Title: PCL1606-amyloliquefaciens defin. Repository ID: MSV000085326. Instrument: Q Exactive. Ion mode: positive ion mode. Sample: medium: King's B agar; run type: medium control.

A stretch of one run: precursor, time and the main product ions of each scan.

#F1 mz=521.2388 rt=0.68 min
++++ (>60%): 521.2400
+++ (25-60%): 450.1962
++ (5-25%): 353.1442, 406.1710, 450.1505, 477.2084
+ (<5%): 86.0964, 251.2863, 266.1119, 291.1060, 309.1175, 362.6923, 420.1891, 432.1905

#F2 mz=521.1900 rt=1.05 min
++++ (>60%): 521.1973
+++ (25-60%): 450.1591
++ (5-25%): 86.0966
+ (<5%): 87.0999, 347.1344, 353.1420, 375.1270, 393.1406, 393.2119, 404.1555, 420.1507, 432.1465, 491.1859, 503.1845

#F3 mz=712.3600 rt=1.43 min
++++ (>60%): 485.2354
+++ (25-60%): 169.0974, 171.0765, 315.1658, 339.1657, 712.3647
++ (5-25%): 86.0603, 141.1023, 155.0814, 157.0974, 226.1190, 268.1288, 311.1718, 396.1920

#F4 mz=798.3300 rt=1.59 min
++++ (>60%): 157.0972, 389.1661, 392.1560
+++ (25-60%): 127.0863, 155.0816, 167.0817, 185.0922, 224.1032, 242.1136, 335.1347, 364.1629, 401.1685, 446.1883, 594.2506

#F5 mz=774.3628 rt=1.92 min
++++ (>60%): 215.1396
+++ (25-60%): 127.0869, 155.0818, 209.0930, 242.0773, 272.1609, 485.1981, 774.3634
++ (5-25%): 145.0612, 226.1188, 260.0885, 467.1884, 542.2202, 560.2294

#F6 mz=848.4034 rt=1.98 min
++++ (>60%): 215.1393, 286.1033, 628.2950
+++ (25-60%): 86.0602, 155.0817, 171.0767, 187.1078, 266.1136, 392.1900, 412.2189, 420.1857, 588.2778, 663.3477
++ (5-25%): 363.1666

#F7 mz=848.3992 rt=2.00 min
++++ (>60%): 215.1395, 286.1031, 628.2939
+++ (25-60%): 86.0602, 155.0815, 171.0768, 266.1135, 412.2190, 420.1848, 588.2775, 663.3478
++ (5-25%): 127.0868, 357.1414, 392.1923

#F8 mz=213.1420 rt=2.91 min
++++ (>60%): 213.1419
+++ (25-60%): 145.0429
++ (5-25%): 129.0479, 179.1000, 195.1313, 197.1104
+ (<5%): 82.9450, 84.9599, 88.0759, 95.0161, 113.0166, 131.0272, 147.0220, 195.0944

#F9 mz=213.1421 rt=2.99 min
++++ (>60%): 213.1421
+++ (25-60%): 145.0430
++ (5-25%): 129.0480, 195.1314, 197.1106
+ (<5%): 84.9599, 88.0759, 95.0160, 113.0165, 131.0273, 143.9970, 147.0220, 179.1002, 195.0948

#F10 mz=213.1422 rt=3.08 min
++++ (>60%): 213.1419
+++ (25-60%): 145.0429
++ (5-25%): 129.0479, 131.0272, 179.1000, 195.1313, 197.1105
+ (<5%): 84.9598, 95.0159, 113.0165, 147.0220, 195.0953

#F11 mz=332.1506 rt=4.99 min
++++ (>60%): 149.0598
+++ (25-60%): 223.0638
++ (5-25%): 105.0335, 225.0430, 299.0614
+ (<5%): 227.0224, 283.0294, 297.0818

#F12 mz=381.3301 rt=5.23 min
++++ (>60%): 381.3297
++ (5-25%): 129.0479, 145.0427, 363.3187
+ (<5%): 95.0162, 113.0168, 131.0274, 147.0232, 275.1200, 341.2572, 345.2705, 347.2904, 365.2989

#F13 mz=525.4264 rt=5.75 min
++++ (>60%): 507.4160, 525.4269
++ (5-25%): 171.0146, 271.1289, 439.3188, 509.3951
+ (<5%): 97.1248, 106.0563, 153.0031, 155.0199, 201.0748, 204.1042

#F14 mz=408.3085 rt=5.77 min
++++ (>60%): 81.0187, 250.1778
+++ (25-60%): 94.0264, 236.1618
++ (5-25%): 122.0577, 136.0733, 150.0891, 164.1042, 178.1202, 192.1364, 206.1519, 248.1626, 266.1727, 373.3121

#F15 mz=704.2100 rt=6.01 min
++++ (>60%): 91.0574, 355.0703, 357.0684
+++ (25-60%): 167.0554, 223.0638, 225.0435, 285.0089, 287.0069, 299.0604, 301.0591, 356.0708, 359.0285, 361.0267, 431.0881

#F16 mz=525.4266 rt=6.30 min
++++ (>60%): 507.4161, 525.4270
++ (5-25%): 171.0144, 271.1296, 439.3172, 509.3957
+ (<5%): 155.0192

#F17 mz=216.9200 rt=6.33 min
++++ (>60%): 80.9481
+++ (25-60%): 90.9767
++ (5-25%): 107.9669
+ (<5%): 148.9821, 148.9936

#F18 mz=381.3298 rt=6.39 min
++++ (>60%): 381.3297
++ (5-25%): 129.0479, 145.0428, 363.3196
+ (<5%): 107.9668, 113.0170, 113.0641, 131.0272, 347.2879

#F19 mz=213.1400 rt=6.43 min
++++ (>60%): 213.1419
++ (5-25%): 129.0479, 145.0428, 195.1312, 197.1104
+ (<5%): 88.0758, 131.0272, 147.0226, 157.8019, 179.1002

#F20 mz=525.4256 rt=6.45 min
++++ (>60%): 507.4160, 525.4268
++ (5-25%): 171.0143, 271.1297, 439.3172, 509.3964
+ (<5%): 121.1019, 149.9395, 153.0034, 161.8941, 168.0608, 255.2594, 294.7786, 352.2530

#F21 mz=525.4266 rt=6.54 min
++++ (>60%): 507.4156, 525.4265
++ (5-25%): 171.0139, 271.1295, 439.3169, 509.3956
+ (<5%): 153.0027, 155.0194, 255.1359

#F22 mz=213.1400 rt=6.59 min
++++ (>60%): 213.1418
+++ (25-60%): 145.0428
++ (5-25%): 129.0478, 179.0997, 195.1312, 197.1103
+ (<5%): 88.0759, 113.0167, 131.0273, 147.0220

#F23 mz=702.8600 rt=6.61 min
++++ (>60%): 226.9517
+++ (25-60%): 90.9767, 158.9642
++ (5-25%): 294.9393, 362.9269, 430.9150
+ (<5%): 185.0668, 227.2002, 352.2386, 355.0684, 430.8207, 543.6323, 575.2998, 583.7872

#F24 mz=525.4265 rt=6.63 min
++++ (>60%): 507.4160, 525.4267
++ (5-25%): 171.0143, 271.1289, 439.3180, 509.3966
+ (<5%): 153.0037, 155.0196, 514.8800

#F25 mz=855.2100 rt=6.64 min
++++ (>60%): 855.2076
++ (5-25%): 91.0575, 287.0066, 299.0613, 301.0630, 356.0726, 357.0704, 358.0681, 361.0254
+ (<5%): 226.9507, 285.0124, 300.0639, 355.0713, 362.0254

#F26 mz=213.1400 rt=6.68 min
++++ (>60%): 213.1420
+++ (25-60%): 145.0430
++ (5-25%): 129.0479, 179.1001, 195.1311, 197.1107
+ (<5%): 88.0758, 113.0169, 131.0275, 147.0219, 160.8112

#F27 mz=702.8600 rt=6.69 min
++++ (>60%): 158.9642, 226.9518
+++ (25-60%): 90.9767
++ (5-25%): 227.2020, 362.9277, 430.9148
+ (<5%): 142.9582, 294.9402, 386.8908, 495.1689, 576.3623

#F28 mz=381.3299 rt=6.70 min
++++ (>60%): 381.3298
++ (5-25%): 129.0479, 145.0429, 363.3199
+ (<5%): 90.9766, 107.9666, 147.0226, 169.2167, 340.3572, 347.2881, 365.2982

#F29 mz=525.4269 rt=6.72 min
++++ (>60%): 507.4159, 525.4266
++ (5-25%): 171.0141, 271.1295, 439.3155, 509.3949
+ (<5%): 153.0033, 155.0196

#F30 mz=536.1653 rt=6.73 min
++++ (>60%): 299.0613
+++ (25-60%): 167.0556
++ (5-25%): 91.0574, 149.0450, 239.0948, 281.0511, 283.0297, 344.9763, 359.0282, 415.0366
+ (<5%): 221.0845, 223.0630, 225.0432, 503.1089

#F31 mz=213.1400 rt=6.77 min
++++ (>60%): 213.1418
+++ (25-60%): 145.0428
++ (5-25%): 129.0479, 195.1308, 197.1103
+ (<5%): 88.0760, 113.0164, 131.0177, 131.0271, 147.0218, 179.1002

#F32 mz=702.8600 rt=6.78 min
++++ (>60%): 226.9518
+++ (25-60%): 90.9767, 158.9643
++ (5-25%): 294.9382, 362.9265
+ (<5%): 227.2011, 400.7128, 430.9156, 512.6530, 657.0909

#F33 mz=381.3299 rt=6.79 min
++++ (>60%): 381.3296
++ (5-25%): 129.0478, 145.0428, 363.3196
+ (<5%): 90.9768, 131.0276, 132.8447, 147.0224, 347.2896, 351.7457, 365.2968

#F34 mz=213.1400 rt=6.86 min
++++ (>60%): 213.1418
+++ (25-60%): 145.0428
++ (5-25%): 129.0477, 195.1313, 197.1105
+ (<5%): 88.0757, 113.0164, 131.0272, 147.0216, 179.0998, 188.9870

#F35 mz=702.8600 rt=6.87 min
++++ (>60%): 226.9517
+++ (25-60%): 90.9767, 158.9642
++ (5-25%): 294.9388, 362.9268, 430.9131
+ (<5%): 116.0198, 227.2011, 617.9438

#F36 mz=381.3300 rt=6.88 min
++++ (>60%): 381.3297
++ (5-25%): 129.0480, 145.0428, 363.3198
+ (<5%): 107.9668, 113.0163, 131.0272, 162.9378, 267.7965, 267.8288, 275.2550, 347.2869, 357.8417, 365.2988

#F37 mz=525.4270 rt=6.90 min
++++ (>60%): 507.4162, 525.4269
++ (5-25%): 171.0141, 271.1290, 439.3164, 509.3956
+ (<5%): 153.0034

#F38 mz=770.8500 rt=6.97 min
++++ (>60%): 226.9518
+++ (25-60%): 90.9768, 158.9642
++ (5-25%): 362.9266, 430.9143
+ (<5%): 96.8926, 133.1335, 161.1795, 294.9377, 360.4012, 512.0876, 602.0391

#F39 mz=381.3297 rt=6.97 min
++++ (>60%): 381.3299
++ (5-25%): 129.0479, 145.0428, 363.3181
+ (<5%): 90.9770, 107.9670, 131.0274, 138.9002, 147.0220, 179.8699, 327.2678, 347.2875, 362.4424, 365.2997

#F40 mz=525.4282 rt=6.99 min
++++ (>60%): 507.4159, 525.4293
++ (5-25%): 171.0137, 271.1291, 439.3163, 509.3945
+ (<5%): 153.0039, 155.0198

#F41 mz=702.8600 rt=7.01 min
++++ (>60%): 226.9517
+++ (25-60%): 90.9767, 158.9643
++ (5-25%): 294.9387, 362.9268, 430.9152
+ (<5%): 227.2016, 375.7612

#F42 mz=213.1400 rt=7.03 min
++++ (>60%): 213.1419
+++ (25-60%): 145.0430
++ (5-25%): 129.0479, 179.0997, 195.1314, 197.1102
+ (<5%): 88.0759, 113.0166, 131.0273, 142.1731, 147.0219, 203.7573

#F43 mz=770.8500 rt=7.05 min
++++ (>60%): 226.9516
+++ (25-60%): 90.9766, 158.9642
++ (5-25%): 362.9257, 430.9121
+ (<5%): 82.8963, 160.1842, 260.1998, 294.9388, 368.2836

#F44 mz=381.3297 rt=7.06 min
++++ (>60%): 381.3298
++ (5-25%): 129.0478, 145.0427, 363.3187
+ (<5%): 107.9671, 113.0169, 125.9808, 131.0274, 347.2869, 358.1588, 365.2980

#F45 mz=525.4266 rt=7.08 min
++++ (>60%): 507.4162, 525.4269
++ (5-25%): 171.0139, 271.1295, 439.3169, 509.3950

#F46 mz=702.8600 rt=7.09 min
++++ (>60%): 226.9517
+++ (25-60%): 90.9767, 158.9642
++ (5-25%): 294.9385, 362.9263
+ (<5%): 227.2015, 430.9140, 504.8235, 584.0557, 631.3941

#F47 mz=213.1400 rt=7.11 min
++++ (>60%): 213.1419
+++ (25-60%): 145.0429
++ (5-25%): 129.0479, 131.0268, 179.1001, 195.1312, 197.1104
+ (<5%): 88.0761, 91.1140, 94.9139, 105.0975, 147.0223

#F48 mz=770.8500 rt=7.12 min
++++ (>60%): 226.9517
+++ (25-60%): 90.9768, 158.9642, 362.9262
++ (5-25%): 294.9396, 430.9160
+ (<5%): 102.1418, 141.1861, 304.2719, 354.0941, 682.2028, 746.5726

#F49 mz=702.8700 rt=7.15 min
++++ (>60%): 226.9518
+++ (25-60%): 90.9767, 158.9642
++ (5-25%): 294.9377, 362.9263
+ (<5%): 227.2004, 430.9129

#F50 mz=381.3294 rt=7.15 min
++++ (>60%): 381.3296
++ (5-25%): 129.0478, 145.0429, 363.3195, 365.2977
+ (<5%): 90.9765, 131.0272, 131.1720, 156.9661, 177.8541, 299.8781, 347.2893

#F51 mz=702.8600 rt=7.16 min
++++ (>60%): 226.9517
+++ (25-60%): 90.9767, 158.9642
++ (5-25%): 294.9389, 362.9270
+ (<5%): 125.0639, 227.2015, 430.9174

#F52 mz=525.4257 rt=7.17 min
++++ (>60%): 507.4160, 525.4268
++ (5-25%): 171.0141, 271.1287, 439.3169, 509.3958
+ (<5%): 153.0038, 155.0190

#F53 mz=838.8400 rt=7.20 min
++++ (>60%): 226.9517
+++ (25-60%): 90.9767, 158.9644
++ (5-25%): 294.9387, 362.9268, 430.9135
+ (<5%): 204.1779, 226.1456, 266.9949, 499.9112, 560.0270

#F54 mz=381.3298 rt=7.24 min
++++ (>60%): 381.3296
++ (5-25%): 129.0478, 145.0428, 363.3199
+ (<5%): 82.0497, 90.9767, 95.0157, 113.0165, 127.0904, 131.0273, 157.9744, 192.0979, 347.2888, 365.2984

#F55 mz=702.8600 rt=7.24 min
++++ (>60%): 226.9517
+++ (25-60%): 90.9767, 158.9642
++ (5-25%): 294.9387, 362.9266, 430.9134
+ (<5%): 227.2013, 348.2020

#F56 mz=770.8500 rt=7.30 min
++++ (>60%): 226.9518
+++ (25-60%): 90.9767, 158.9642
++ (5-25%): 362.9272, 430.9145
+ (<5%): 102.9290, 294.9382, 454.1082

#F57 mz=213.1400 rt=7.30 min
++++ (>60%): 213.1418
+++ (25-60%): 145.0429
++ (5-25%): 129.0479, 179.1001, 195.1314, 197.1100
+ (<5%): 88.0756, 131.0272, 147.0217

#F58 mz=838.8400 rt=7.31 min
++++ (>60%): 226.9518
+++ (25-60%): 90.9767, 158.9643
++ (5-25%): 294.9381, 362.9269, 430.9148
+ (<5%): 85.8784, 112.1476, 144.8904, 478.8192, 618.2025, 739.4697

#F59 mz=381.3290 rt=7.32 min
++++ (>60%): 381.3297
++ (5-25%): 129.0477, 145.0427, 363.3193
+ (<5%): 90.9768, 131.0260, 158.9906, 347.2879, 365.2988

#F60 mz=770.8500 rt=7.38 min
++++ (>60%): 226.9517
+++ (25-60%): 90.9767, 158.9643
++ (5-25%): 362.9263, 430.9138
+ (<5%): 115.0085, 294.9393, 339.3564, 522.4791

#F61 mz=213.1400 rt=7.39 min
++++ (>60%): 213.1419
+++ (25-60%): 145.0428
++ (5-25%): 129.0478, 179.1001, 195.1312, 197.1102
+ (<5%): 80.9322, 88.0758, 117.1196, 131.0273, 147.0219, 192.9143, 204.8529

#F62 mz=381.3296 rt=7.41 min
++++ (>60%): 381.3299
++ (5-25%): 129.0480, 145.0429, 363.3216
+ (<5%): 79.0137, 88.1241, 99.1028, 107.9673, 113.0167, 131.0273, 347.2901, 361.8658, 365.2984

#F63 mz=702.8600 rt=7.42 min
++++ (>60%): 226.9518
+++ (25-60%): 90.9767, 158.9642
++ (5-25%): 362.9267
+ (<5%): 227.2010, 294.9403, 430.9145

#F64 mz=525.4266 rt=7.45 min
++++ (>60%): 507.4159, 525.4266
++ (5-25%): 171.0141, 271.1290, 439.3194, 509.3951
+ (<5%): 153.0034, 155.0192

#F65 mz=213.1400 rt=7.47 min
++++ (>60%): 213.1418
+++ (25-60%): 145.0428
++ (5-25%): 129.0479, 131.0272, 195.1311, 197.1106
+ (<5%): 88.0760, 91.0288, 95.0162, 142.9595, 147.0220, 158.1726, 179.0999

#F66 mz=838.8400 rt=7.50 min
++++ (>60%): 226.9517
+++ (25-60%): 90.9768, 158.9642
++ (5-25%): 294.9381, 362.9267, 430.9148
+ (<5%): 329.8894, 334.3436, 443.7930, 498.9026, 604.5364, 760.8651

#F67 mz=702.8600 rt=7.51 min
++++ (>60%): 226.9517
+++ (25-60%): 90.9767, 158.9642
++ (5-25%): 294.9388, 362.9267
+ (<5%): 227.2019, 362.9700, 430.9148, 612.1466

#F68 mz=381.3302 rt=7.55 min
++++ (>60%): 381.3298
++ (5-25%): 129.0479, 145.0429, 363.3188
+ (<5%): 107.9666, 129.9959, 131.0270, 181.2117, 347.2880, 365.2990

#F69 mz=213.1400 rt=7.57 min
++++ (>60%): 213.1419
+++ (25-60%): 145.0428
++ (5-25%): 129.0480, 179.1004, 195.1312, 197.1110
+ (<5%): 85.0883, 88.0759, 113.0165, 130.1731, 131.0275, 147.0220, 180.1218, 210.0175

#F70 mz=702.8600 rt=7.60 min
++++ (>60%): 226.9518
+++ (25-60%): 90.9768, 158.9643
++ (5-25%): 362.9268, 430.9149
+ (<5%): 227.2004, 294.9396

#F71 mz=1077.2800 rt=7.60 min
++++ (>60%): 91.0574
+++ (25-60%): 285.0092, 287.0072, 299.0629, 300.0626, 301.0589, 355.0700, 356.0693, 357.0669, 358.0688, 359.0285, 360.0277, 361.0252
++ (5-25%): 167.0560

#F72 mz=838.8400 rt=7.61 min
++++ (>60%): 226.9518
+++ (25-60%): 90.9768, 158.9643
++ (5-25%): 362.9274, 430.9138
+ (<5%): 84.8746, 107.8772, 126.0624, 294.9394, 326.0740, 332.1102, 498.9009

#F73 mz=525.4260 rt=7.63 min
++++ (>60%): 507.4164, 525.4273
++ (5-25%): 171.0142, 271.1289, 439.3155, 509.3957

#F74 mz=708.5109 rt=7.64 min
++++ (>60%): 495.2663
+++ (25-60%): 383.1409, 439.2039, 551.3297, 607.3915, 663.4545
++ (5-25%): 200.9525, 327.0774
+ (<5%): 82.8965, 175.2262, 239.7750

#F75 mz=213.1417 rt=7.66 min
++++ (>60%): 213.1420
+++ (25-60%): 145.0429
++ (5-25%): 129.0479, 131.0275, 179.0999, 195.1312, 197.1106
+ (<5%): 88.0758, 113.0166, 147.0222, 195.0941

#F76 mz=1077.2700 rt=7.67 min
++++ (>60%): 91.0575
+++ (25-60%): 167.0563, 285.0092, 286.0089, 287.0073, 299.0611, 300.0612, 301.0591, 355.0705, 356.0714, 357.0687, 358.0678, 361.0266, 1077.2708

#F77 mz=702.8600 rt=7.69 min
++++ (>60%): 226.9519
+++ (25-60%): 90.9768, 158.9643
++ (5-25%): 362.9269
+ (<5%): 294.9388, 430.9147

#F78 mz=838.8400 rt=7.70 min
++++ (>60%): 226.9519
+++ (25-60%): 90.9767, 158.9643
++ (5-25%): 362.9268, 430.9140
+ (<5%): 294.9390, 498.9006

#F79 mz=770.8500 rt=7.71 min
++++ (>60%): 226.9518
+++ (25-60%): 90.9767, 158.9642
++ (5-25%): 362.9266, 430.9140
+ (<5%): 294.9389

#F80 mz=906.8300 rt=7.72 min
++++ (>60%): 226.9518
+++ (25-60%): 90.9767, 158.9643, 362.9268, 430.9128
+ (<5%): 216.9225, 294.9383, 414.8844, 498.9001, 524.3750, 550.1723, 639.8219, 738.9785, 767.0573

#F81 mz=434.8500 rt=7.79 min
++++ (>60%): 90.9767, 220.9348
+++ (25-60%): 288.9217
+ (<5%): 104.1188, 115.8958, 135.0161, 232.9274
